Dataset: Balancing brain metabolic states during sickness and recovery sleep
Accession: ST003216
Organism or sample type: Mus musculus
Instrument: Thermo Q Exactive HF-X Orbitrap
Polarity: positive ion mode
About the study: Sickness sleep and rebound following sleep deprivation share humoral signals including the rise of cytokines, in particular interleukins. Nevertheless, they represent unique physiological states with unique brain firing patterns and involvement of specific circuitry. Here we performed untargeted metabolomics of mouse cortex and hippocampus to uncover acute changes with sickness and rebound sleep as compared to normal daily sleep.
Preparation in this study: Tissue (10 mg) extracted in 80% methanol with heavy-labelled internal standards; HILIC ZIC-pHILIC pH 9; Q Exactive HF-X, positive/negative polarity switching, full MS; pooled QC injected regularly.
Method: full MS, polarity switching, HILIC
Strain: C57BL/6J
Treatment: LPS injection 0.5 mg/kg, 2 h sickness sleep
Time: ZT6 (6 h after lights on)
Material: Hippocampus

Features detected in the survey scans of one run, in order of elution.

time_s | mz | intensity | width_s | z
155 | 180.159 | 2.8e5 | 67 | -
156 | 83.060 | 3.8e6 | 12 | -
156 | 276.195 | 5.5e5 | 121 | -
156 | 383.315 | 4.5e5 | 39 | -
157 | 332.185 | 2.5e5 | 44 | -
158 | 99.055 | 4.5e6 | 5 | 1
158 | 127.087 | 9.8e5 | 21 | -
160 | 126.102 | 5.2e6 | 11 | 1
160 | 151.098 | 4.8e6 | 6 | -
160 | 97.076 | 4.5e6 | 15 | -
160 | 101.071 | 4.5e6 | 24 | -
160 | 165.113 | 3.0e6 | 22 | -
160 | 153.113 | 3.0e6 | 8 | -
160 | 111.092 | 2.7e6 | 8 | -
160 | 113.071 | 2.3e6 | 20 | -
160 | 140.082 | 2.2e6 | 20 | -
160 | 138.103 | 1.9e6 | 11 | -
160 | 178.109 | 1.9e6 | 8 | -
160 | 139.098 | 1.5e6 | 8 | -
160 | 103.087 | 1.4e6 | 9 | -
160 | 192.124 | 1.4e6 | 7 | -
160 | 104.107 | 1.2e6 | 26 | -
160 | 142.097 | 1.0e6 | 12 | -
160 | 167.093 | 9.6e5 | 9 | -
160 | 180.124 | 8.7e5 | 7 | -
160 | 150.103 | 8.3e5 | 7 | -
160 | 128.082 | 8.1e5 | 19 | -
160 | 179.093 | 7.3e5 | 19 | -
160 | 181.108 | 6.9e5 | 20 | -
160 | 154.097 | 6.8e5 | 20 | -
160 | 134.071 | 6.6e5 | 6 | -
160 | 194.140 | 5.6e5 | 7 | -
160 | 117.066 | 5.3e5 | 20 | -
160 | 206.140 | 5.1e5 | 18 | -
160 | 119.081 | 4.5e5 | 30 | -
160 | 179.129 | 4.4e5 | 11 | -
160 | 169.108 | 4.4e5 | 12 | -
160 | 208.119 | 4.2e5 | 19 | -
160 | 172.072 | 4.1e5 | 10 | -
160 | 193.108 | 3.7e5 | 19 | -
160 | 156.124 | 3.6e5 | 10 | -
160 | 96.056 | 3.5e5 | 19 | -
160 | 144.077 | 3.4e5 | 12 | -
160 | 125.107 | 2.6e5 | 18 | -
160 | 200.093 | 2.5e5 | 7 | -
161 | 84.081 | 1.7e6 | 6 | -
161 | 181.145 | 2.5e5 | 16 | -
163 | 74.060 | 4.9e6 | 19 | -
163 | 87.092 | 3.4e6 | 9 | -
163 | 76.039 | 1.6e6 | 7 | -
163 | 81.045 | 1.6e6 | 11 | -
163 | 115.050 | 1.2e6 | 22 | -
163 | 86.079 | 7.9e5 | 7 | -
163 | 100.063 | 7.5e5 | 17 | -
163 | 70.065 | 6.8e5 | 10 | -
163 | 130.097 | 6.4e5 | 20 | -
163 | 69.045 | 3.8e5 | 8 | -
163 | 131.081 | 3.1e5 | 21 | -
163 | 111.080 | 2.5e5 | 16 | -
164 | 132.102 | 3.9e6 | 7 | -
164 | 516.425 | 2.9e6 | 48 | -
164 | 100.076 | 1.1e6 | 83 | -
164 | 202.204 | 8.4e5 | 9 | -
164 | 212.149 | 3.0e5 | 17 | -
164 | 244.191 | 2.5e5 | 21 | -
165 | 124.088 | 1.3e6 | 3 | -
165 | 124.076 | 5.8e5 | 8 | -
165 | 572.488 | 4.1e5 | 51 | -
165 | 902.816 | 3.7e5 | 49 | 1
165 | 664.456 | 2.8e5 | 45 | -
165 | 365.207 | 2.7e5 | 33 | -
166 | 124.090 | 5.0e5 | 11 | -
166 | 166.109 | 2.7e5 | 19 | -
167 | 76.039 | 1.2e6 | 9 | -
167 | 195.123 | 9.9e5 | 31 | -
167 | 168.123 | 4.1e5 | 15 | -
167 | 151.112 | 3.4e5 | 65 | -
167 | 383.217 | 3.0e5 | 37 | -
167 | 400.244 | 2.6e5 | 37 | -
169 | 526.292 | 1.3e6 | 13 | -
169 | 339.345 | 3.4e5 | 159 | -
170 | 202.203 | 1.3e6 | 7 | 1
170 | 102.055 | 3.3e5 | 21 | -
170 | 142.061 | 3.2e5 | 18 | -
170 | 113.096 | 2.6e5 | 18 | -
171 | 99.055 | 4.5e6 | 15 | -
171 | 114.103 | 7.2e5 | 7 | -
171 | 107.060 | 4.5e5 | 11 | -
171 | 153.077 | 3.4e5 | 11 | -
172 | 122.071 | 4.6e6 | 12 | -
172 | 151.098 | 3.6e6 | 15 | -
172 | 136.087 | 3.1e6 | 8 | -
172 | 84.056 | 2.8e6 | 20 | -
172 | 101.035 | 2.6e6 | 11 | -
172 | 87.092 | 2.6e6 | 7 | -
172 | 149.082 | 2.2e6 | 11 | -
172 | 109.076 | 1.4e6 | 12 | -
172 | 95.060 | 1.3e6 | 8 | -
172 | 115.087 | 1.1e6 | 12 | -
172 | 87.055 | 1.0e6 | 13 | -
172 | 164.093 | 9.8e5 | 7 | -
172 | 161.082 | 8.5e5 | 11 | -
172 | 167.129 | 8.1e5 | 19 | -
172 | 148.087 | 7.7e5 | 18 | -
172 | 108.056 | 6.9e5 | 11 | -
172 | 135.066 | 5.4e5 | 19 | -
172 | 165.077 | 5.4e5 | 25 | -
172 | 152.118 | 4.6e5 | 7 | -
172 | 206.104 | 4.2e5 | 6 | -
172 | 86.084 | 4.2e5 | 18 | -
172 | 147.066 | 4.1e5 | 12 | -
172 | 113.090 | 4.1e5 | 19 | -
172 | 155.093 | 4.1e5 | 19 | -
172 | 100.050 | 4.0e5 | 19 | -
172 | 183.124 | 3.8e5 | 7 | -
172 | 129.102 | 3.6e5 | 20 | -
172 | 527.296 | 3.6e5 | 11 | -
172 | 112.050 | 3.6e5 | 18 | -
172 | 191.086 | 3.5e5 | 25 | -
172 | 191.093 | 3.3e5 | 18 | -
172 | 183.088 | 3.1e5 | 19 | -
172 | 144.113 | 3.0e5 | 7 | -
172 | 169.145 | 3.0e5 | 18 | -
172 | 218.103 | 2.9e5 | 16 | -
172 | 177.077 | 2.6e5 | 18 | -
172 | 127.106 | 2.4e5 | 4 | -
173 | 132.102 | 4.1e6 | 11 | -
173 | 137.082 | 2.7e6 | 12 | 1
173 | 163.098 | 2.1e6 | 12 | -
173 | 125.082 | 1.8e6 | 20 | -
173 | 136.022 | 1.6e6 | 73 | -
173 | 176.093 | 1.5e6 | 7 | -
173 | 190.109 | 1.2e6 | 7 | -
173 | 177.113 | 8.0e5 | 7 | -
173 | 175.098 | 7.6e5 | 7 | -
173 | 126.066 | 7.3e5 | 25 | -
173 | 204.124 | 7.2e5 | 13 | -
173 | 188.093 | 7.0e5 | 7 | -
173 | 231.135 | 5.2e5 | 8 | -
173 | 229.119 | 5.1e5 | 7 | -
173 | 194.140 | 4.7e5 | 7 | -
173 | 203.104 | 4.0e5 | 18 | -
173 | 121.076 | 3.8e5 | 11 | -
173 | 189.113 | 3.7e5 | 10 | -
173 | 216.124 | 3.4e5 | 4 | -
173 | 162.102 | 3.2e5 | 7 | -
173 | 243.135 | 3.0e5 | 17 | -
173 | 218.140 | 3.0e5 | 9 | -
173 | 205.119 | 3.0e5 | 18 | -
173 | 156.113 | 2.7e5 | 7 | -
173 | 120.056 | 2.7e5 | 11 | -
173 | 214.109 | 2.6e5 | 17 | -
173 | 241.119 | 2.6e5 | 16 | -
173 | 168.113 | 2.6e5 | 18 | -
173 | 369.351 | 2.6e5 | 15 | -
174 | 166.097 | 3.4e6 | 22 | 1
174 | 73.076 | 2.6e6 | 19 | -
174 | 207.124 | 1.8e6 | 29 | -
174 | 482.323 | 1.3e6 | 9 | 1
174 | 230.140 | 1.0e6 | 27 | -
174 | 217.119 | 9.3e5 | 7 | -
174 | 190.097 | 7.4e5 | 8 | -
174 | 152.082 | 7.1e5 | 16 | -
174 | 138.066 | 6.9e5 | 18 | -
174 | 100.087 | 6.3e5 | 12 | -
174 | 89.071 | 6.1e5 | 21 | -
174 | 464.313 | 4.7e5 | 12 | -
174 | 209.103 | 4.5e5 | 18 | -
174 | 122.096 | 4.3e5 | 24 | -
174 | 215.104 | 4.0e5 | 7 | -
174 | 300.201 | 3.9e5 | 12 | -
174 | 194.104 | 3.6e5 | 18 | -
174 | 141.077 | 3.4e5 | 20 | -
174 | 260.128 | 3.3e5 | 4 | -
174 | 110.060 | 3.1e5 | 11 | -
174 | 191.129 | 2.7e5 | 18 | -
175 | 210.079 | 2.2e6 | 8 | -
175 | 123.044 | 8.5e5 | 8 | -
175 | 111.055 | 7.7e5 | 16 | -
175 | 426.357 | 7.3e5 | 7 | -
175 | 193.133 | 6.7e5 | 82 | -
175 | 313.175 | 6.4e5 | 20 | -
175 | 94.065 | 6.0e5 | 33 | -
175 | 225.134 | 5.5e5 | 8 | -
175 | 256.175 | 4.4e5 | 25 | -
175 | 108.081 | 4.3e5 | 26 | -
175 | 272.150 | 2.7e5 | 22 | -
175 | 399.212 | 2.5e5 | 10 | -
176 | 130.086 | 5.3e6 | 7 | -
176 | 106.086 | 2.1e6 | 7 | -
176 | 544.339 | 1.6e6 | 4 | -
176 | 400.342 | 1.5e6 | 6 | -
176 | 480.308 | 1.2e6 | 7 | -
176 | 361.044 | 8.6e5 | 6 | -
176 | 246.187 | 8.2e5 | 9 | -
176 | 208.108 | 6.8e5 | 28 | -
176 | 213.113 | 4.8e5 | 21 | -
176 | 233.150 | 4.7e5 | 12 | -
177 | 310.177 | 4.8e6 | 4 | -
177 | 146.117 | 3.7e6 | 4 | -
177 | 85.065 | 3.5e6 | 3 | -
177 | 203.018 | 3.1e6 | 4 | -
177 | 184.170 | 3.1e6 | 4 | -
177 | 201.347 | 2.9e6 | 4 | -
177 | 372.310 | 2.3e6 | 4 | -
177 | 454.292 | 2.0e6 | 6 | -
177 | 176.038 | 1.9e6 | 4 | -
177 | 148.043 | 1.9e6 | 3 | -
177 | 213.090 | 1.7e6 | 4 | -
177 | 343.295 | 1.5e6 | 3 | -
177 | 398.326 | 1.1e6 | 6 | -
177 | 142.122 | 1.0e6 | 6 | -
177 | 118.065 | 9.8e5 | 6 | -
177 | 164.082 | 9.7e5 | 7 | -
177 | 96.044 | 9.4e5 | 6 | -
177 | 219.135 | 7.9e5 | 11 | -
177 | 228.123 | 7.6e5 | 6 | -
177 | 378.071 | 6.9e5 | 8 | -
177 | 374.193 | 6.7e5 | 4 | -
177 | 113.107 | 6.5e5 | 9 | -
177 | 167.107 | 5.5e5 | 7 | -
179 | 298.096 | 4.6e6 | 3 | -
179 | 177.087 | 4.1e6 | 6 | -
179 | 134.027 | 3.5e6 | 4 | -
179 | 159.076 | 3.5e6 | 4 | -
179 | 80.049 | 2.8e6 | 6 | -
179 | 147.076 | 1.7e6 | 6 | -
179 | 154.050 | 1.4e6 | 6 | -
179 | 245.149 | 1.3e6 | 8 | -
179 | 169.061 | 1.3e6 | 3 | -
179 | 182.048 | 1.2e6 | 3 | -
179 | 119.060 | 1.2e6 | 7 | -
179 | 296.098 | 1.2e6 | 3 | -
179 | 116.071 | 1.1e6 | 7 | -
179 | 97.040 | 8.6e5 | 4 | -
179 | 172.097 | 8.2e5 | 9 | -
179 | 160.097 | 7.1e5 | 6 | -
179 | 81.070 | 6.3e5 | 6 | -
179 | 231.123 | 5.4e5 | 8 | -
179 | 244.227 | 4.5e5 | 12 | -
179 | 200.165 | 3.7e5 | 18 | -
179 | 89.060 | 3.0e5 | 82 | -
180 | 123.044 | 3.5e6 | 3 | -
180 | 123.065 | 1.9e6 | 4 | -
180 | 434.195 | 1.7e6 | 7 | -
180 | 414.332 | 5.8e5 | 4 | -
180 | 122.060 | 3.2e5 | 33 | -
180 | 129.066 | 3.0e5 | 30 | -
181 | 380.256 | 2.2e6 | 6 | -
181 | 657.234 | 1.1e6 | 6 | -
181 | 109.032 | 5.5e5 | 4 | -
181 | 90.055 | 4.8e5 | 19 | -
182 | 250.093 | 1.8e6 | 6 | 1
182 | 132.065 | 1.2e6 | 15 | -
182 | 715.471 | 3.1e5 | 40 | -
182 | 382.271 | 2.8e5 | 7 | -
183 | 196.118 | 1.4e6 | 6 | -
183 | 212.089 | 4.7e5 | 12 | -
183 | 119.086 | 3.1e5 | 45 | -
184 | 85.076 | 3.8e6 | 4 | -
184 | 84.056 | 3.1e6 | 4 | -
184 | 122.071 | 2.4e6 | 4 | -
184 | 110.071 | 2.2e6 | 4 | -
184 | 123.066 | 2.1e6 | 4 | -
184 | 137.082 | 2.0e6 | 4 | -
184 | 179.092 | 1.6e6 | 4 | -
184 | 149.082 | 1.5e6 | 4 | -
184 | 136.087 | 1.5e6 | 6 | -
184 | 165.077 | 1.4e6 | 4 | -
184 | 163.098 | 1.3e6 | 6 | -
184 | 151.098 | 1.2e6 | 6 | -
184 | 126.066 | 1.1e6 | 4 | -
184 | 164.093 | 1.0e6 | 4 | -
184 | 103.087 | 9.0e5 | 6 | -
184 | 152.082 | 8.9e5 | 4 | -
184 | 108.056 | 6.9e5 | 4 | -
184 | 128.082 | 6.6e5 | 6 | -
184 | 154.097 | 6.5e5 | 7 | -
184 | 138.066 | 6.3e5 | 4 | -
184 | 203.103 | 5.8e5 | 18 | -
184 | 156.077 | 5.3e5 | 6 | -
184 | 191.093 | 4.9e5 | 7 | -
184 | 150.066 | 4.6e5 | 4 | -
184 | 141.077 | 3.8e5 | 6 | -
184 | 169.108 | 3.6e5 | 9 | -
184 | 209.103 | 3.5e5 | 10 | -
184 | 221.115 | 3.3e5 | 12 | -
184 | 148.087 | 3.3e5 | 7 | -
184 | 100.051 | 3.1e5 | 7 | -
184 | 204.087 | 3.1e5 | 6 | -
184 | 181.026 | 3.0e5 | 7 | -
184 | 109.076 | 2.8e5 | 9 | -
184 | 142.061 | 2.8e5 | 6 | -
184 | 220.113 | 2.8e5 | 20 | -
184 | 139.087 | 2.7e5 | 4 | -
184 | 190.097 | 2.5e5 | 4 | -
186 | 194.085 | 5.2e6 | 8 | 1
186 | 240.071 | 5.1e5 | 13 | -
186 | 212.101 | 4.7e5 | 90 | -
186 | 315.158 | 3.0e5 | 54 | -
186 | 323.181 | 2.8e5 | 19 | -
186 | 212.121 | 2.7e5 | 12 | -
186 | 324.091 | 2.6e5 | 17 | -
188 | 202.107 | 1.9e6 | 20 | 1
188 | 256.165 | 2.5e5 | 87 | -
189 | 171.113 | 3.6e6 | 18 | -
189 | 85.076 | 3.0e6 | 4 | -
189 | 383.315 | 3.6e5 | 76 | -
189 | 119.081 | 3.3e5 | 7 | -
190 | 184.097 | 1.0e6 | 18 | 1
190 | 423.182 | 6.4e5 | 54 | -
191 | 242.100 | 5.0e5 | 20 | -
191 | 126.022 | 4.0e5 | 16 | -
191 | 212.070 | 3.8e5 | 16 | -
191 | 102.055 | 2.5e5 | 26 | -
192 | 122.081 | 1.6e6 | 18 | -
192 | 168.032 | 5.0e5 | 12 | -
192 | 202.176 | 3.9e5 | 12 | -
192 | 246.114 | 3.4e5 | 18 | -
192 | 185.092 | 2.5e5 | 11 | -
193 | 194.084 | 4.8e6 | 20 | -
193 | 202.203 | 3.3e5 | 11 | -
195 | 171.149 | 4.0e5 | 65 | -
195 | 212.120 | 4.0e5 | 8 | -
195 | 220.144 | 2.8e5 | 9 | -
197 | 203.184 | 4.3e6 | 9 | -
198 | 171.113 | 3.5e6 | 31 | -
198 | 355.159 | 1.9e6 | 10 | 1
199 | 337.149 | 2.3e6 | 11 | 1
199 | 219.086 | 8.9e5 | 11 | 1
199 | 171.076 | 7.0e5 | 36 | -
199 | 372.186 | 5.2e5 | 10 | -
200 | 246.170 | 6.9e5 | 13 | -
201 | 212.070 | 4.0e5 | 10 | -
202 | 212.089 | 4.3e5 | 26 | -
203 | 113.034 | 1.5e6 | 11 | -
203 | 117.055 | 2.7e5 | 11 | -
204 | 212.090 | 4.4e5 | 9 | -
204 | 545.460 | 3.8e5 | 113 | -
204 | 99.044 | 3.7e5 | 15 | -
206 | 150.112 | 5.5e5 | 17 | -
209 | 172.206 | 5.0e5 | 17 | 1
209 | 212.071 | 3.7e5 | 7 | -
215 | 239.139 | 4.6e6 | 81 | -
215 | 194.085 | 4.5e6 | 17 | -
215 | 144.066 | 5.6e5 | 21 | -
217 | 112.087 | 8.4e5 | 8 | -
217 | 110.071 | 6.8e5 | 7 | -
217 | 85.076 | 5.4e5 | 7 | -
217 | 122.071 | 4.4e5 | 7 | -
217 | 137.082 | 2.9e5 | 17 | -
217 | 163.098 | 2.6e5 | 6 | -
218 | 162.076 | 9.7e5 | 28 | -
218 | 86.060 | 9.6e5 | 9 | -
218 | 396.081 | 4.0e5 | 17 | -
218 | 120.066 | 2.9e5 | 26 | -
218 | 379.055 | 2.8e5 | 17 | -
220 | 245.149 | 6.8e5 | 21 | 1
220 | 180.032 | 2.8e5 | 9 | -
224 | 253.128 | 3.4e5 | 16 | -
225 | 132.065 | 9.2e5 | 14 | -
226 | 141.066 | 1.2e6 | 7 | -
227 | 114.055 | 5.6e5 | 20 | -
227 | 489.397 | 3.6e5 | 67 | -
229 | 85.076 | 2.8e6 | 5 | -
229 | 135.101 | 2.7e6 | 55 | -
229 | 103.087 | 6.4e5 | 9 | -
229 | 102.066 | 3.0e5 | 6 | -
230 | 194.084 | 4.6e6 | 10 | -
230 | 118.086 | 4.4e6 | 5 | -
230 | 171.113 | 3.7e6 | 6 | -
233 | 269.101 | 2.0e6 | 7 | -
233 | 67.025 | 1.4e6 | 7 | -
233 | 159.076 | 2.9e5 | 16 | -
234 | 241.058 | 4.1e5 | 15 | -
236 | 122.071 | 5.6e5 | 10 | -
236 | 179.093 | 3.9e5 | 8 | -
236 | 165.077 | 3.6e5 | 6 | -
236 | 123.066 | 3.2e5 | 8 | -
236 | 419.131 | 2.8e5 | 18 | -
236 | 148.087 | 2.4e5 | 7 | -
237 | 141.066 | 4.9e6 | 15 | 1
237 | 95.060 | 6.8e5 | 17 | -
237 | 212.090 | 5.6e5 | 16 | -
237 | 136.048 | 4.1e5 | 6 | -
237 | 212.069 | 3.5e5 | 11 | -
237 | 136.087 | 2.7e5 | 16 | -
238 | 85.076 | 4.3e6 | 5 | -
238 | 268.066 | 1.6e6 | 5 | 1
238 | 98.071 | 1.6e6 | 9 | -
238 | 139.050 | 1.4e6 | 14 | -
238 | 112.087 | 1.1e6 | 6 | -
238 | 99.055 | 9.4e5 | 5 | -
238 | 103.087 | 8.8e5 | 9 | -
238 | 110.071 | 7.7e5 | 6 | -
238 | 140.082 | 7.5e5 | 7 | -
238 | 97.076 | 7.2e5 | 6 | -
238 | 84.056 | 6.5e5 | 17 | -
238 | 87.055 | 3.8e5 | 6 | -
238 | 101.035 | 3.5e5 | 6 | -
